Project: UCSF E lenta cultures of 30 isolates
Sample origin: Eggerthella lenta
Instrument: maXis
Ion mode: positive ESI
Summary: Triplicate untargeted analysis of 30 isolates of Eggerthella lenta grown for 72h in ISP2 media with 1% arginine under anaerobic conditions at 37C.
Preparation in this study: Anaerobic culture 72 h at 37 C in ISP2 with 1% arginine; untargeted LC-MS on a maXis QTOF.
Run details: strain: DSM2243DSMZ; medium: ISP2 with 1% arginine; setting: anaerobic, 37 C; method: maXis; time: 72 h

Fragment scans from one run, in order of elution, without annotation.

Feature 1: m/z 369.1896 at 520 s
95.0868 28
109.1037 32
123.0403 100
123.0801 27
124.0467 38
125.0240 28
137.0603 53
179.0714 26
197.0822 37
237.1107 44
249.1853 35
253.1028 43
266.9978 44
285.0151 29
286.0125 27
295.1558 37
367.1725 62
369.1874 96

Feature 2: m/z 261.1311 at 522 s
103.0389 4
112.0891 8
124.1207 9
135.0895 5
154.0005 13
181.0688 6
181.0876 4
188.0467 3
197.1195 5
229.0029 7
246.1493 7
261.1319 100

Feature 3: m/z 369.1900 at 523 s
123.0414 72
139.0957 24
144.0910 18
151.1458 28
177.0890 29
179.1118 23
181.0851 20
183.0618 20
223.0953 24
237.1092 24
239.0977 19
285.0139 45
355.0721 75
356.0747 45
367.1760 66
367.2086 53
367.2390 21
369.1872 100

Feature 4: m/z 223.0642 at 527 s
82.9436 6
97.0651 7
128.9284 9
138.9730 7
156.9879 7
167.0724 8
176.9836 13
180.0197 6
191.0010 42
193.0038 15
197.1169 7
200.9745 9
207.0349 100
208.0314 8
209.0079 25
210.0099 6
210.0672 6
223.0660 96

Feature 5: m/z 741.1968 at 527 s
147.0666 25
149.0459 36
167.0554 16
207.0315 22
221.0844 25
225.0435 23
239.0956 18
281.0515 43
299.0638 100
300.0643 24
324.9924 16
326.9695 21
341.0219 20
355.0728 16
359.0272 27
415.0386 32
429.0884 25
503.1075 25

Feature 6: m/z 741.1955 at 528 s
147.0660 35
149.0456 32
207.0324 22
221.0857 22
225.0436 22
239.0957 28
266.9975 13
281.0515 50
299.0628 100
300.0628 32
301.0605 16
341.0171 14
355.0720 25
359.0294 36
415.0358 27
429.0910 32
430.0925 13
503.1092 23

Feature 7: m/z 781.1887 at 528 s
123.0414 7
149.0443 6
207.0316 15
223.0643 8
225.0432 11
266.9999 7
281.0506 12
282.0499 8
283.0499 8
299.0681 10
355.0718 15
356.0681 14
371.1015 14
372.1019 11
373.1006 15
430.0900 7
693.9885 9
781.1880 100

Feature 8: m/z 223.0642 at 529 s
111.1158 7
114.8892 8
118.9975 9
125.0634 7
130.9478 8
141.9389 8
144.0924 6
151.0289 6
180.9761 6
183.0986 9
191.0004 59
193.9874 7
200.9771 10
207.0346 100
208.0310 25
209.0107 31
210.0259 10
223.0648 54

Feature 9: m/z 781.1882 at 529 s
123.0430 5
197.0753 5
223.0619 6
267.0009 6
281.0549 7
301.0641 6
355.0674 7
356.0781 9
357.0689 9
359.0256 5
371.1072 9
372.0962 9
373.0909 11
430.0911 5
445.1215 7
447.1192 6
693.9990 7
781.1893 100

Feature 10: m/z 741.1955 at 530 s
123.0413 48
147.0660 50
149.0462 36
207.0334 24
225.0423 32
239.0949 36
248.9896 21
265.0199 29
281.0542 46
299.0629 100
300.0589 27
326.9656 31
341.0205 22
355.0720 36
356.0705 23
429.0894 31
431.0974 27
503.1112 32

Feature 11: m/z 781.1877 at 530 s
121.0993 18
123.0424 68
123.0824 20
137.0585 26
153.0512 23
183.0612 20
197.0791 27
211.0930 22
221.1128 17
256.1265 18
267.0022 17
409.2147 18
419.1822 19
449.9550 27
693.9826 78
779.4034 35
779.5005 19
781.1908 100

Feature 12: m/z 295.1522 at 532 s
86.0993 15
97.1029 20
161.0041 15
179.1017 13
191.0083 21
207.0448 30
224.1422 14
225.0507 21
235.1293 21
237.1104 30
247.0240 20
248.9903 15
249.9973 13
281.0523 42
281.1288 13
293.1443 35
293.1716 31
295.1489 100

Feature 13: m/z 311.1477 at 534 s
97.0663 23
121.0646 48
121.1034 38
123.0426 100
137.0985 25
165.9589 21
169.0464 24
179.0685 24
181.0856 40
183.0621 45
191.1050 27
193.0835 59
209.0324 21
237.1062 29
266.1497 21
309.1324 80
309.1664 42
311.1498 61

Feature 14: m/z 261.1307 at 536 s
97.0649 7
101.0568 6
121.1033 8
124.0450 9
145.0980 7
162.1556 9
169.0812 5
173.0927 7
182.9834 7
201.8380 5
203.1800 7
217.0743 10
217.8906 6
231.0394 9
242.0607 13
251.9108 6
259.1120 8
261.1310 100

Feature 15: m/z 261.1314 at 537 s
95.0889 6
97.0662 6
103.0380 6
131.0001 5
146.0645 4
152.0009 3
169.1266 6
197.1534 4
202.8765 4
219.0351 5
223.1258 9
253.8810 3
261.1312 100

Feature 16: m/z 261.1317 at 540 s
95.0823 7
109.0666 6
110.1047 8
123.0779 4
125.0941 7
134.9889 8
137.0751 8
137.1037 10
146.1018 4
161.1638 4
177.0213 5
181.1133 5
191.9953 8
202.1158 6
229.1699 7
243.1540 7
259.1551 6
261.1325 100

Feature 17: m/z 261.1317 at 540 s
95.0847 5
97.0651 6
98.9608 5
124.0870 6
125.0974 4
128.0643 6
131.0325 3
148.0472 5
155.0630 4
155.0883 5
165.9806 6
175.0652 4
196.1422 6
202.1346 7
205.8594 5
217.1191 4
261.1307 100

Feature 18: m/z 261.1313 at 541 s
98.0701 7
119.0835 9
121.1030 7
123.0765 3
123.1173 6
142.9989 4
148.0675 7
156.1125 10
165.1322 7
184.9474 6
186.1038 8
243.8827 7
261.1330 100

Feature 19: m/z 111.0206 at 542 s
78.9986 72
79.9959 11
83.9718 7
83.9960 15
84.9438 3
88.0037 100
89.0028 25
92.0058 5
93.0015 15
94.0390 5
97.0091 55
98.0062 40
99.0043 7
100.0121 13
106.0147 63
109.0181 6

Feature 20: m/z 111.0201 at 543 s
78.9991 35
79.9973 4
83.9970 11
88.0039 100
89.0021 14
89.9988 4
92.9981 5
95.0200 3
97.0091 39
98.0001 26
98.9617 4
100.0133 7
101.0120 5
106.0153 7
107.0128 9
109.0186 5
111.0168 4

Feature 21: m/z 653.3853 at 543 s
93.0705 6
120.0832 6
123.0416 12
123.0805 10
193.0835 10
197.0776 8
214.1193 6
237.1090 9
239.1308 9
255.1207 8
267.1154 7
310.1391 6
315.1477 6
329.1558 6
339.1368 8
369.1964 6
651.3319 6
653.3902 100

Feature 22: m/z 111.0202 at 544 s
78.9997 10
79.9970 11
83.9976 4
88.0042 100
89.0021 19
91.0530 3
92.9999 4
93.0665 2
94.0392 4
97.0091 22
98.0050 10
99.0000 4
100.0090 3
106.0154 8
107.0141 10
109.0182 7

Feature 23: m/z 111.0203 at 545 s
78.9987 79
79.9970 25
80.9986 7
83.0856 5
83.9955 12
84.0698 3
84.0992 2
84.9949 5
88.0041 100
89.0024 28
92.0067 6
94.0001 5
97.0107 69
98.0015 26
98.9620 8
100.0109 5
106.0156 15
109.0196 8

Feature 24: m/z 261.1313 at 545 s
96.0930 5
101.0550 5
102.0568 5
108.0896 5
123.0762 5
123.0926 5
135.0801 5
155.1065 7
165.0943 4
167.1023 5
175.0855 6
183.1005 5
184.1087 5
190.9981 4
204.8977 7
218.1311 5
234.1494 6
261.1314 100

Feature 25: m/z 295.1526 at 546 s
123.0796 14
165.0897 22
177.0900 17
179.0671 14
179.0999 13
195.0989 22
203.0401 12
207.0365 14
235.0946 23
237.1081 18
248.9865 17
267.0001 22
281.0490 24
282.0595 14
283.0299 12
293.1417 25
293.1718 37
295.1517 100

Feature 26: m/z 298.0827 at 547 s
95.0860 45
111.0422 49
111.0796 57
112.0543 45
123.0793 44
155.1063 55
191.0053 53
192.0021 57
193.9830 47
207.0308 100
211.0122 39
237.1099 60
248.9905 37
265.0183 43
267.0035 57
281.0540 57
282.0522 46
283.0295 45

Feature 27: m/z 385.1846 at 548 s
80.0252 22
95.0459 24
111.0442 24
121.0604 30
123.0432 76
137.0591 51
149.0435 37
169.0849 28
179.0661 29
183.0656 31
191.0019 34
195.0967 28
207.0320 82
223.0658 34
225.0406 48
255.1201 63
383.1815 28
385.1823 100

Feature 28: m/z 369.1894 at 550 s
80.0226 23
91.0531 21
99.0789 23
123.0437 100
123.0813 65
125.1381 21
137.0578 36
139.0737 28
179.0668 22
185.1169 29
195.0945 27
209.0733 26
266.9977 27
355.0765 40
367.1411 26
367.1724 74
367.2073 45
369.1885 58

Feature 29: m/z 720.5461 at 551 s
95.0844 4
123.0414 5
123.0805 4
123.1178 3
137.0592 4
197.0749 3
209.0788 3
235.1331 2
255.1217 4
255.2336 27
256.2373 4
283.2652 100
284.2669 19
311.2942 16
439.2140 2
495.2654 4
640.6041 3
720.5481 44

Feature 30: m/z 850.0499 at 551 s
123.0433 24
175.9889 6
181.0830 8
197.0803 10
212.9169 7
228.9074 6
229.9231 6
245.9386 7
246.9198 7
248.9146 8
250.9116 7
266.9273 10
433.2958 8
543.9584 6
563.9736 8
675.9732 13
808.0008 100
808.9996 19

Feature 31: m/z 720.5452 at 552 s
97.0662 8
99.0475 4
123.0431 5
137.0576 4
195.1044 3
197.0760 3
209.0777 4
255.2313 26
257.2445 3
283.2642 100
284.2673 25
285.2689 4
311.2945 17
431.2080 4
495.2706 8
663.4607 6
717.3303 3
720.5455 47

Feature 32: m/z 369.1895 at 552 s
95.0471 23
107.0835 27
123.0408 75
123.0808 29
137.0611 20
167.0700 21
181.0862 68
197.0786 36
209.0770 29
237.1101 29
250.9763 24
266.9997 24
271.1880 25
285.0060 40
355.0722 44
367.1729 65
367.2006 33
369.1881 100

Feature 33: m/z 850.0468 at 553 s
99.0424 6
123.0394 12
169.0840 6
227.9266 8
228.9083 12
234.9631 7
244.9267 7
245.9403 10
246.9213 7
248.9229 8
271.1110 6
311.1457 8
385.1941 9
451.9623 7
675.9869 9
808.0002 100
809.0137 15
850.0491 6

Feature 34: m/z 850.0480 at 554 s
113.0586 8
123.0421 12
137.0573 20
223.0919 11
227.9256 16
245.9359 8
248.9159 9
267.1197 11
319.9348 8
323.1466 10
455.2141 10
467.2143 8
543.9656 10
675.9739 24
807.9921 100
809.0013 13
847.6341 8
850.0530 12

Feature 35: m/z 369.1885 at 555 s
81.0673 46
95.0879 43
109.0652 49
109.0990 50
123.0424 100
123.0801 83
125.0213 58
137.0571 63
165.0919 95
191.0720 73
225.0702 44
233.1125 53
237.1140 82
355.0679 54
356.0711 45
367.1334 50
367.1834 50
367.2192 76

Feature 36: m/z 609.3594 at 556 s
99.0456 8
115.0740 10
123.0386 9
123.0794 8
139.0767 7
179.1017 9
181.0865 10
194.0940 7
197.0758 7
211.0930 8
255.1229 12
271.1499 7
279.1203 8
287.1122 7
311.1453 8
329.1606 10
607.3085 8
609.3622 100

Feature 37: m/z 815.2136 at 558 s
147.0649 23
149.0456 26
181.0833 12
222.0843 17
225.0454 16
239.0949 17
240.0954 11
267.0061 11
281.0494 25
285.0066 11
299.0629 43
301.0626 11
355.0711 100
356.0700 23
357.0683 22
359.0319 20
415.0409 17
429.0887 16

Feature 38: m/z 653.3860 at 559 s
99.0411 9
101.0588 5
123.0436 18
135.1206 5
137.0581 9
165.0831 5
179.1009 5
183.0625 9
209.0794 6
221.1209 6
327.1703 4
329.1582 5
375.1889 4
379.1892 6
522.2776 5
651.2446 6
651.3401 6
653.3898 100

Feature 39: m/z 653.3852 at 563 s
97.0642 10
97.1039 4
113.0610 6
123.0785 4
125.1345 4
139.0756 9
181.0825 6
197.0810 6
237.1123 6
283.1165 5
291.0823 4
295.1522 6
346.1572 4
349.1636 4
353.2035 4
369.2011 5
651.3479 6
653.3873 100

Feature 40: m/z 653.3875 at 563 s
83.0864 5
97.0660 10
113.0604 6
123.0425 12
123.0805 6
137.0581 12
137.0965 13
165.0901 5
181.0844 6
195.0945 6
309.1300 6
329.1482 8
345.1479 8
349.1973 10
376.1712 5
459.2245 7
651.3599 7
653.3911 100

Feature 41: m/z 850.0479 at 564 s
123.0422 7
181.0833 5
211.0970 5
212.9163 4
227.9290 10
237.1136 5
246.9195 5
271.1124 5
451.9530 5
456.2320 5
461.2482 4
487.2283 5
655.9717 5
675.9751 7
807.9998 100
809.0065 21
810.0154 5
847.4339 6

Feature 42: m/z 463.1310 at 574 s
109.0623 31
111.0793 18
149.0434 18
190.9990 42
207.0327 87
223.0648 92
224.0634 19
225.0503 53
248.9899 19
266.9992 22
281.0536 36
283.0312 21
297.0831 28
299.0609 100
300.0616 20
355.0707 24
356.0723 24
461.2379 22

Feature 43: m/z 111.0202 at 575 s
78.9985 60
79.9979 5
81.0691 4
88.0042 100
89.0007 19
91.0117 3
93.0016 4
97.0097 50
98.0026 19
99.0008 4
99.9516 2
100.0128 17
101.0101 13
105.9900 3
106.0160 13
107.0121 3
108.0037 2
109.0190 3

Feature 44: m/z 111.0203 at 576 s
78.9987 38
79.9974 16
81.0619 5
83.0897 3
83.9973 16
84.9921 15
88.0042 100
89.0036 20
91.0084 14
92.0065 9
93.0040 7
97.0089 90
97.9994 17
98.9626 4
99.0119 5
100.0115 30
106.0159 32
109.0182 8

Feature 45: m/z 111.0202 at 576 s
78.9995 80
79.9953 12
82.0651 5
83.0875 6
83.9972 39
87.9488 5
88.0042 97
89.0028 26
91.0072 7
92.0049 7
97.0095 100
98.0029 49
98.9614 17
98.9968 7
100.0124 30
100.0989 6
101.0089 6
106.0135 21

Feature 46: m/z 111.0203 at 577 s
78.9993 34
79.9986 2
83.9971 3
84.9914 3
88.0038 100
89.0024 27
91.0080 4
92.0018 2
93.0022 10
97.0094 72
98.0038 39
98.9621 2
98.9954 6
100.0146 13
106.0153 21
107.0114 11
109.0191 2

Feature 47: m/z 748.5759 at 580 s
99.0440 4
101.0599 3
137.0919 2
179.1053 2
193.0830 3
269.1316 2
283.2640 87
284.2677 9
311.2954 90
312.3004 20
313.3007 3
385.1854 2
415.1924 2
443.2232 2
510.3525 5
709.3877 3
745.5923 2
748.5770 100

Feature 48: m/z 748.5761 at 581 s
137.0589 5
183.0643 3
197.1201 3
211.0924 4
255.1213 4
283.2632 73
284.2689 9
311.2953 71
312.2987 18
313.2986 5
329.1563 4
415.1864 5
510.3520 4
709.3790 13
710.4000 6
711.3732 4
745.3912 5
748.5780 100

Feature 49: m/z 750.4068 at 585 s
80.0228 12
97.0646 12
133.0615 11
197.0779 20
209.1083 12
219.0922 31
239.0903 12
241.9390 11
253.1346 12
255.1173 17
283.2652 19
693.3458 22
709.3798 100
710.3937 62
711.3694 36
712.3867 23
747.3697 16
748.7878 15

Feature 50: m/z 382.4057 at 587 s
81.0700 3
95.0483 4
99.0458 3
101.0618 3
114.0898 3
119.0865 3
123.0405 6
123.0815 5
135.0778 3
137.0587 4
181.0836 3
183.0604 4
195.1030 4
209.0782 3
209.1212 3
255.1188 4
363.3281 3
382.4064 100

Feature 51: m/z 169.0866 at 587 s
81.0723 18
85.0954 11
97.0642 28
109.0647 90
109.1004 13
111.0425 39
111.0780 18
116.9751 14
123.0795 56
123.1196 25
124.0687 13
127.0723 11
128.0315 14
128.0747 10
141.0874 13
151.0812 34
152.0351 19
169.0886 100

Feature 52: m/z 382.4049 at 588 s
99.0462 3
101.0590 4
109.0654 3
109.1031 5
115.0802 5
123.0414 3
123.0790 3
137.0563 4
137.0950 4
139.0763 4
149.1045 3
153.0907 3
165.0892 5
183.0614 3
251.0983 3
255.1212 3
293.1298 3
382.4052 100

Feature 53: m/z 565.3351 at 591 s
99.0431 9
123.0434 11
123.0775 10
177.0911 7
214.0860 6
237.1137 18
281.2982 16
282.2796 93
283.2848 11
299.3075 32
300.3125 11
309.3292 34
310.3121 100
311.3147 21
327.3413 15
563.2681 11
563.3134 6
565.3356 67

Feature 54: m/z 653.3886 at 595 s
97.0656 14
99.0420 5
101.0614 10
113.0581 5
115.0759 11
123.0419 8
137.0611 5
138.0596 10
149.1306 6
151.0789 9
271.1163 6
281.1373 6
315.1433 5
327.1790 6
341.1540 8
351.1794 5
366.2042 7
653.3914 100

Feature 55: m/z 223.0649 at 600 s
83.9309 12
96.9368 14
114.9498 12
137.9655 51
138.9710 26
139.0711 14
143.9593 11
144.0636 11
153.9580 42
155.9749 43
159.9437 13
182.9612 50
183.9577 18
191.0043 35
200.9728 96
207.0335 89
209.0122 11
223.0654 100
